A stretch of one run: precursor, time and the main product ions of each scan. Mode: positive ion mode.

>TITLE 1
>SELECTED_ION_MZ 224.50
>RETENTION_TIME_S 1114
# mz,int
57.0695,0.13
119.0867,0.15
121.0283,0.15
129.0688,0.19
133.1025,0.16
140.9991,0.19
145.0988,0.18
149.0239,1.00
150.0293,0.14
151.0717,0.13
159.0641,0.18
161.0993,0.15
165.0558,0.16
173.0813,0.15
177.0537,0.27
177.1323,0.14
189.1657,0.25
203.0636,0.13
203.1470,0.15
204.1398,0.24
205.1599,0.93
206.1588,0.21
207.1701,0.25
215.1639,0.21
217.1094,0.28
219.1770,0.22
220.1836,0.33
222.1127,0.19
//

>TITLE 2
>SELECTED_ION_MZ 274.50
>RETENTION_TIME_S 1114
# mz,int
57.0687,0.04
67.0534,0.02
69.0677,0.02
81.0681,0.03
95.0836,0.03
107.0823,0.02
109.0980,0.02
112.8940,0.02
117.0704,0.02
119.0857,0.02
121.0272,0.04
121.1005,0.03
149.0231,1.00
149.1295,0.02
150.0272,0.13
161.0962,0.02
201.0453,0.03
205.0861,0.06
235.2030,0.02
249.1912,0.03
251.1942,0.02
255.1786,0.02
256.3003,0.07
263.2393,0.02
269.2124,0.02
270.2835,0.04
270.3187,0.06
271.3223,0.02
//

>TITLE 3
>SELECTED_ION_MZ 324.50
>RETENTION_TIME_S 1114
# mz,int
91.0525,0.34
105.0326,0.21
112.8941,0.35
147.0780,0.60
163.0728,0.65
175.1132,0.18
199.1692,0.17
212.2343,0.23
277.2146,0.26
279.2269,0.20
283.1791,0.17
291.2416,0.48
295.2189,0.22
297.2369,0.33
299.2547,0.17
301.1361,0.33
303.2381,0.22
304.2989,1.00
305.1510,0.18
305.2957,0.26
309.1918,0.29
309.2480,0.20
311.2546,0.19
313.2327,0.36
315.2433,0.20
317.1112,0.40
317.2067,0.44
321.2386,0.20
//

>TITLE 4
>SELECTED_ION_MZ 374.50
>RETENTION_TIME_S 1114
# mz,int
85.0289,0.21
105.0340,0.11
129.0570,0.11
133.0904,0.09
147.0744,0.10
149.0235,0.48
163.0750,1.00
164.0765,0.09
267.0002,0.09
291.2288,0.12
305.2474,0.11
329.2470,0.09
335.2750,0.29
337.2980,0.14
341.0979,0.09
341.2638,0.23
343.1479,0.10
351.2064,0.11
351.2602,0.10
354.3322,0.09
355.0693,0.17
361.2326,0.11
365.1367,0.22
365.2084,0.09
366.2964,0.11
367.2271,0.11
369.3077,0.09
371.0984,0.10
//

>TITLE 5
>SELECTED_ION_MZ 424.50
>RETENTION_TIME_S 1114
# mz,int
85.0283,0.17
133.0919,0.06
147.0697,0.06
149.0218,0.07
185.1148,0.22
207.0281,0.05
279.2330,0.17
341.2670,0.09
363.2892,0.05
364.2826,0.05
373.2663,0.08
377.3027,0.06
391.2820,0.09
400.3406,1.00
401.1953,0.07
401.3415,0.53
402.3454,0.11
403.1700,0.06
404.2920,0.05
407.2797,0.12
408.2884,0.13
409.2725,0.07
410.2971,0.21
411.3027,0.11
412.3371,0.06
417.3170,0.06
419.3229,0.07
421.2399,0.05
//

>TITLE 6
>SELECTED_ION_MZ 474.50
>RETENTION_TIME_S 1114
# mz,int
147.0683,0.53
184.0741,0.32
195.1254,0.31
221.0858,0.30
249.1861,0.55
279.2326,0.62
341.0168,1.00
417.2927,0.46
419.3165,0.32
425.3146,0.33
429.0867,0.60
431.3421,0.35
437.3336,0.31
443.3145,0.48
445.1194,0.70
445.3222,0.40
446.1182,0.42
447.1121,0.35
450.3477,0.33
451.2999,0.39
453.2314,0.34
453.3332,0.36
457.2885,0.33
461.1859,0.33
463.3410,0.47
464.3082,0.84
467.2723,0.51
471.3284,0.78
//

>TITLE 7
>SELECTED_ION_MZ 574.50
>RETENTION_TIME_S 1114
# mz,int
133.0863,0.12
227.2027,0.11
277.2189,0.15
341.3051,0.29
512.4185,0.12
513.4146,0.09
533.3811,0.12
535.4009,0.10
551.3827,0.16
552.4008,0.10
553.3160,1.00
554.3168,0.34
555.3228,0.39
556.3440,0.12
557.2776,0.13
557.4041,0.11
559.2917,0.10
559.3857,0.57
560.3951,0.13
561.3240,0.24
562.3282,0.12
563.3364,0.29
564.3670,0.14
565.3380,0.20
567.2878,0.12
569.3328,0.09
571.3408,0.49
572.3541,0.16
//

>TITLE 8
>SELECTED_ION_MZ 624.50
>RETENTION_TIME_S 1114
# mz,int
133.0847,0.08
221.0799,0.10
281.0522,0.08
341.3055,0.28
355.0689,0.28
356.0709,0.15
357.0692,0.08
556.4349,0.08
565.3177,0.07
583.3194,0.17
584.3355,0.09
601.3398,0.14
603.4061,0.23
604.4148,0.12
605.3993,0.10
606.3405,0.08
610.1841,0.64
611.1832,0.28
611.3398,0.08
612.1812,0.31
613.1779,0.10
613.3134,0.08
614.1890,0.08
616.1766,0.08
619.3661,0.08
620.4363,1.00
621.4420,0.54
622.4468,0.14
//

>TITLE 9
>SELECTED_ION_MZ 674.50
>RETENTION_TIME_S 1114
# mz,int
355.0679,0.06
429.0869,0.10
430.0937,0.04
546.3277,0.06
577.3724,0.04
600.4755,0.08
616.1827,0.06
621.3995,0.05
647.4287,0.14
648.4386,0.07
651.3665,0.07
652.3951,0.08
655.3665,0.07
657.3965,0.05
660.3846,0.05
661.2866,0.06
661.4069,0.06
662.4373,0.08
663.4002,0.06
664.4603,1.00
665.3834,0.10
665.4678,0.36
666.3734,0.06
666.4678,0.09
668.3608,0.06
669.4109,0.05
671.4070,0.05
674.4970,0.06
//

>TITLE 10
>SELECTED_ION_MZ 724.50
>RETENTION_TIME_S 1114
# mz,int
407.3010,0.05
581.2609,0.05
644.4931,0.18
645.5001,0.08
691.4422,0.08
692.4648,0.06
693.4564,0.04
700.3011,0.05
701.3659,0.10
705.3561,0.09
707.1044,0.07
707.2339,0.04
707.3994,0.10
708.4831,1.00
709.3733,0.06
709.4229,0.08
709.4879,0.35
710.4982,0.18
711.3779,0.06
712.2473,0.07
713.1635,0.08
713.3860,0.05
715.3461,0.10
716.5076,0.07
717.4391,0.08
720.3244,0.05
720.4257,0.07
721.5175,0.07
//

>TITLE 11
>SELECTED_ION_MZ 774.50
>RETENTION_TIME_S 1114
# mz,int
546.3293,0.16
688.5129,0.23
689.5338,0.13
752.4279,0.23
752.5089,1.00
752.5936,0.13
753.4413,0.26
753.5095,0.52
754.4874,0.17
754.5768,0.15
758.2342,0.50
758.5569,0.17
759.2258,0.59
759.4014,0.13
760.2211,0.43
760.4224,0.22
760.5898,0.15
761.2160,0.17
761.5444,0.13
762.2394,0.17
762.4844,0.15
764.4458,0.20
765.3661,0.15
768.4401,0.16
769.4337,0.16
//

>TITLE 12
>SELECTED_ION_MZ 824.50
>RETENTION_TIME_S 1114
# mz,int
355.0740,0.37
546.3235,0.93
676.4108,0.33
732.5422,0.34
801.3949,0.31
802.4788,0.72
803.5113,0.34
804.5467,0.36
805.4784,0.63
805.5862,0.38
808.4341,0.49
809.3470,0.63
811.5175,0.59
812.5206,0.56
813.5055,0.54
814.6681,0.43
815.4412,0.59
817.4754,1.00
818.4653,0.57
818.5575,0.46
818.6470,0.36
819.3658,0.32
819.4658,0.32
819.4984,0.34
820.5031,0.53
821.3397,0.34
821.5009,0.61
824.5021,0.63
//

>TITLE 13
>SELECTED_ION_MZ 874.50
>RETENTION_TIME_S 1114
# mz,int
544.5136,0.20
546.3376,0.55
547.3331,0.46
548.3197,0.41
590.5486,0.25
620.4465,0.20
639.5048,0.23
642.4331,0.36
652.5345,0.25
660.4277,0.22
674.3926,0.20
678.4059,0.20
734.3642,0.19
738.3491,0.21
797.5622,0.26
851.5030,0.21
855.4771,0.31
860.5596,0.34
861.5010,1.00
862.5055,0.27
862.6011,0.90
863.4678,0.27
863.6173,0.50
867.4285,0.27
869.5110,0.77
870.5411,0.23
871.4745,0.23
872.5318,0.33
//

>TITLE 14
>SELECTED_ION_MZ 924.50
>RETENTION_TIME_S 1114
# mz,int
530.3633,0.30
544.3118,0.32
546.3291,0.67
547.3320,0.32
694.3790,0.39
696.3617,0.30
810.2805,0.35
812.2920,0.39
814.2515,0.48
874.2632,0.33
901.5808,0.41
902.5778,0.35
903.0145,0.33
905.5541,0.56
906.2527,0.51
906.5483,0.33
907.2689,0.56
907.4217,0.33
908.4590,0.35
909.2462,0.45
909.4789,0.39
913.2468,0.34
914.1985,0.41
918.5143,0.45
919.4723,0.34
920.5721,0.30
920.9991,0.60
921.9992,1.00
//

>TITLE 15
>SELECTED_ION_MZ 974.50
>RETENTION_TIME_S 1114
# mz,int
468.5696,0.41
546.3361,0.85
672.4242,0.38
678.3823,0.39
852.2316,0.34
922.1546,0.45
942.1601,0.38
945.5096,0.38
951.5101,0.61
952.3832,0.38
953.5289,1.00
953.6650,0.36
954.9127,0.36
956.1681,0.79
957.5242,0.46
958.1799,0.38
960.1772,0.77
961.4576,0.33
962.4268,0.41
962.6392,0.54
966.1876,0.36
967.2590,0.39
968.5735,0.61
969.6019,0.57
970.1229,0.41
971.2424,0.39
972.1504,0.57
//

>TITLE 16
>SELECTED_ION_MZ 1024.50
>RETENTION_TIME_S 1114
# mz,int
112.8961,0.42
530.3578,0.47
546.3310,1.00
936.1660,0.49
960.1611,0.43
1001.4754,0.84
1001.5576,0.43
1002.9346,0.43
1003.3953,0.51
1003.8785,0.55
1004.5945,0.58
1004.9485,0.47
1005.4990,0.44
1006.5935,0.47
1006.6584,0.88
1009.4615,0.51
1010.5472,0.65
1010.6496,0.70
1011.5423,0.51
1013.6080,0.80
1014.1109,0.58
1014.5742,0.66
1017.4551,0.44
1018.4342,0.80
1019.5330,0.81
1020.6800,0.70
1022.6528,0.44
1022.8635,0.59
//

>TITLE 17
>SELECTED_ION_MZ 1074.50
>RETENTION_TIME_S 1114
# mz,int
546.3422,0.91
547.3337,0.46
657.2073,0.34
924.2241,0.54
962.1737,0.31
980.1531,0.34
1051.7207,0.29
1052.5469,0.36
1052.7394,1.00
1054.1694,0.64
1055.6372,0.54
1058.5520,0.64
1061.5923,0.36
1063.5184,0.94
1064.5760,0.29
1065.4794,0.36
1065.5636,0.33
1067.3425,0.29
1067.5331,0.40
1069.5029,0.36
1070.1641,0.44
1070.3436,0.50
1071.4608,0.58
1071.6146,0.55
1071.7047,0.36
1072.4760,0.94
1072.5948,0.50
1074.5060,0.36
//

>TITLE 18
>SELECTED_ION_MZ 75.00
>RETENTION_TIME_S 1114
# mz,int
51.0226,0.05
53.0019,0.14
53.0386,0.02
55.0533,0.01
56.0503,0.03
57.0639,0.04
58.0275,0.04
58.0659,0.03
59.0482,1.00
59.3702,0.01
60.0485,0.05
60.0801,0.08
61.0270,0.09
65.0377,0.03
66.0396,0.01
67.9864,0.01
69.0428,0.14
70.0635,0.12
72.0487,0.01
72.0802,0.05
73.0664,0.01
//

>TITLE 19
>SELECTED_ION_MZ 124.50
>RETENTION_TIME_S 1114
# mz,int
55.0542,0.15
58.0652,0.55
59.0499,0.50
59.0729,0.18
64.9265,0.07
65.0385,0.19
67.0496,0.10
72.0807,0.18
73.0652,0.22
77.0387,0.15
79.0550,0.09
81.0672,0.10
87.0419,0.07
91.0569,0.17
93.0562,0.14
106.0681,0.14
107.0730,0.14
108.0815,0.16
109.0121,0.08
114.0893,0.07
115.0564,0.07
117.0824,0.06
118.0871,1.00
119.0890,0.19
120.0835,0.11
121.0299,0.18
121.0858,0.11
122.0969,0.10
//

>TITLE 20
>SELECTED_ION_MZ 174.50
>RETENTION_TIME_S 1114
# mz,int
57.0683,0.19
59.0489,0.20
73.0642,0.27
77.0379,0.17
91.0532,0.14
93.0656,0.15
102.0884,0.16
105.0312,0.24
105.0710,0.20
107.0803,0.14
119.0825,0.14
121.0235,0.14
132.0806,0.17
133.0633,0.20
133.1013,0.17
135.0423,0.44
135.1019,0.34
136.0764,0.16
146.0831,0.15
149.0211,0.77
150.0275,0.29
156.0781,0.14
158.0996,0.14
158.1519,1.00
162.1111,0.22
163.0365,0.20
163.1221,0.21
171.1430,0.15
//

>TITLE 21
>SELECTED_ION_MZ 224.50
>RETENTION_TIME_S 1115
# mz,int
55.0546,0.11
69.0705,0.12
77.0394,0.16
91.0549,0.19
93.0704,0.18
95.0862,0.13
109.1040,0.11
111.1176,0.14
119.0856,0.12
121.0292,0.11
129.0666,0.13
131.0880,0.15
133.1030,0.11
145.1043,0.21
149.0254,0.87
159.0668,0.22
163.0761,0.12
165.0600,0.20
177.1282,0.16
205.1593,1.00
206.1632,0.28
207.1718,0.19
214.2464,0.11
217.1064,0.12
219.1729,0.19
220.1826,0.51
221.1272,0.14
222.1162,0.17
//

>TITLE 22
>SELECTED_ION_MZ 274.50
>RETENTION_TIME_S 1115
# mz,int
57.0698,0.05
81.0704,0.03
107.0861,0.02
121.0275,0.03
121.1011,0.04
133.0993,0.04
149.0238,1.00
150.0268,0.15
151.1126,0.02
175.1129,0.02
185.1312,0.03
201.0462,0.03
205.0869,0.10
221.1213,0.02
235.2069,0.03
239.1463,0.03
241.2058,0.03
249.1856,0.04
251.1999,0.02
253.2170,0.03
255.1746,0.03
256.2990,0.13
257.3068,0.04
258.1904,0.03
259.2092,0.03
263.2372,0.03
266.1674,0.02
270.3159,0.14
//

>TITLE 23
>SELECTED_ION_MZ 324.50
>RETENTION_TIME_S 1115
# mz,int
81.0694,0.19
91.0541,0.24
105.0327,0.26
112.8961,0.20
131.0858,0.22
133.0989,0.20
147.0805,0.75
163.0748,1.00
164.0781,0.18
277.2143,0.36
279.2303,0.33
281.2531,0.23
291.2519,0.23
293.1727,0.27
295.2252,0.20
297.2483,0.19
301.1401,0.17
303.2244,0.26
304.3005,0.93
305.3033,0.22
307.2349,0.20
312.3383,0.21
313.2366,0.21
315.1913,0.20
317.1141,0.29
317.2080,0.40
319.2205,0.30
321.2342,0.33
//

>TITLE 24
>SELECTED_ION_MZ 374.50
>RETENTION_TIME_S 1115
# mz,int
85.0275,0.31
105.0331,0.21
112.8941,0.09
129.0586,0.11
130.0490,0.09
147.0759,0.09
149.0222,0.41
163.0749,1.00
164.0777,0.16
167.0357,0.08
173.1321,0.08
279.2353,0.08
303.2326,0.08
305.2450,0.08
335.2708,0.21
341.2586,0.15
343.1548,0.13
351.2571,0.12
353.2210,0.08
354.3376,0.09
355.0748,0.16
355.2218,0.08
355.3395,0.08
363.2076,0.09
365.1338,0.31
365.2761,0.08
367.2346,0.08
372.3479,0.09
//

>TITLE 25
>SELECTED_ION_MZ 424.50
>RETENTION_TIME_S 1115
# mz,int
85.0281,0.15
112.8948,0.05
133.0904,0.05
149.0234,0.04
185.1195,0.07
259.1002,0.05
279.2340,0.10
315.1839,0.05
341.2751,0.09
355.2666,0.05
363.2921,0.06
391.2839,0.06
400.3444,1.00
401.3476,0.43
402.3499,0.12
403.2641,0.05
404.2816,0.06
407.2883,0.09
408.2807,0.11
409.2932,0.09
410.3040,0.20
411.3022,0.10
414.3090,0.05
415.2360,0.05
417.2603,0.05
419.3232,0.05
420.3227,0.04
421.3275,0.04
//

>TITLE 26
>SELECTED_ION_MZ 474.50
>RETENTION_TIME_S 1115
# mz,int
147.0672,0.33
249.1868,0.36
277.2159,0.27
279.2324,0.60
341.0201,0.76
417.3067,0.33
429.0919,0.51
431.0943,0.29
431.3309,0.34
435.3121,0.29
437.3463,0.35
443.3167,0.31
445.1215,0.76
445.3280,0.43
446.1255,0.54
447.1155,0.34
447.3427,0.32
451.3087,0.55
455.3423,0.33
457.2929,0.29
459.3040,0.38
461.3156,0.39
464.3096,0.77
465.3121,1.00
467.2759,0.30
469.2341,0.34
471.3348,0.58
472.3417,0.30
//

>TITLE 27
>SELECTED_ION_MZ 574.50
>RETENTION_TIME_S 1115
# mz,int
133.0837,0.15
177.1133,0.12
227.2022,0.11
277.2148,0.14
341.3010,0.41
447.2477,0.10
512.4216,0.16
515.3706,0.12
533.3712,0.11
549.3763,0.13
550.3885,0.11
551.3682,0.13
553.3141,1.00
554.3127,0.33
555.3350,0.38
558.3544,0.14
559.3796,0.52
560.3853,0.19
561.3197,0.27
562.3179,0.16
563.2606,0.15
563.3401,0.15
564.3474,0.13
565.3311,0.26
566.3491,0.10
569.4373,0.13
571.3389,0.30
572.3392,0.19
//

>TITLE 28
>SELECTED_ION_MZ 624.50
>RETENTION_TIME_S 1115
# mz,int
133.0822,0.07
221.0826,0.09
277.2127,0.08
341.3031,0.23
355.0680,0.23
356.0683,0.08
546.3311,0.08
583.3257,0.12
584.3254,0.09
601.3289,0.11
603.4099,0.17
604.3997,0.08
605.3621,0.09
607.3605,0.11
608.3776,0.08
609.3375,0.07
610.1813,0.41
611.1871,0.29
612.1824,0.18
612.3549,0.09
613.1787,0.09
616.1777,0.14
617.1675,0.08
617.3705,0.08
620.4327,1.00
621.3520,0.09
621.4374,0.39
622.4440,0.30
//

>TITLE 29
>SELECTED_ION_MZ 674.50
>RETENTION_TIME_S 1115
# mz,int
133.0838,0.12
277.2164,0.08
281.0478,0.07
341.0129,0.12
342.0189,0.08
355.0746,0.10
429.0889,0.19
430.0923,0.09
600.4619,0.08
616.1680,0.12
621.4002,0.08
647.4390,0.17
655.3559,0.07
657.3983,0.07
658.3826,0.14
659.3898,0.16
661.1849,0.10
661.3694,0.10
662.3403,0.12
662.4547,0.09
663.4102,0.13
664.4650,1.00
665.3876,0.18
665.4669,0.43
666.4719,0.10
667.3774,0.12
668.4389,0.09
669.4340,0.10
//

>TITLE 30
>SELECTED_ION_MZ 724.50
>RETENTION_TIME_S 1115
# mz,int
415.2592,0.06
608.4144,0.06
644.4929,0.16
645.5050,0.07
665.4161,0.07
677.2366,0.08
691.4735,0.13
701.3842,0.08
702.3854,0.13
703.4079,0.09
704.4463,0.08
705.3812,0.07
706.4355,0.08
707.3826,0.13
707.4479,0.14
708.4852,1.00
709.3940,0.09
709.4813,0.44
710.4899,0.15
712.5024,0.16
713.3325,0.07
714.3658,0.08
715.3999,0.10
717.4767,0.11
719.4208,0.08
721.4096,0.15
722.3536,0.08
722.4940,0.06
//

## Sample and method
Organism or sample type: Homo sapiens
Acquired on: TripleTOF 5600+
Method: SWATH positive mode
Material: serum
Clinical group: NASH with hepatocellular carcinoma
Data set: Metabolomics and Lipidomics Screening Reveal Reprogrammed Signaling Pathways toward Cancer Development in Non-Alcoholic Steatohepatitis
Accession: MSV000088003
